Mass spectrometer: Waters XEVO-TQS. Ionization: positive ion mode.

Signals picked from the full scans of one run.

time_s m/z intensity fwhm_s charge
101 360.443 1.8e7 70 -
101 333.175 1.7e7 38 -
101 332.791 1.5e7 38 -
101 332.727 1.4e7 38 -
101 306.996 1.3e7 47 -
101 306.932 1.1e7 47 -
101 304.051 8.5e6 28 -
101 361.019 7.9e6 54 -
101 304.307 7.3e6 25 -
101 361.339 7.3e6 63 -
101 360.699 7.2e6 51 -
101 345.977 6.8e6 32 -
101 139.294 6.7e6 60 -
101 359.675 6.4e6 51 -
101 157.024 5.7e6 28 -
101 305.140 5.0e6 32 -
101 156.704 5.0e6 28 -
101 156.960 4.9e6 57 -
104 331.639 1.2e7 38 -
104 306.740 1.0e7 51 -
104 246.956 7.7e6 9 -
104 360.955 7.6e6 54 -
104 304.948 7.5e6 28 -
104 360.827 7.4e6 57 -
104 246.892 7.3e6 13 -
104 361.275 7.3e6 51 -
104 246.828 7.1e6 13 -
104 246.700 6.5e6 16 -
104 304.499 6.2e6 28 -
104 163.937 5.9e6 92 -
104 304.691 5.7e6 35 -
104 304.563 5.6e6 25 -
104 303.731 5.3e6 35 -
104 163.553 5.2e6 57 -
104 305.204 5.0e6 28 -
108 360.187 2.7e7 66 -
108 360.123 2.5e7 63 -
108 360.379 2.1e7 73 -
108 361.211 7.9e6 54 -
108 247.148 5.8e6 22 -
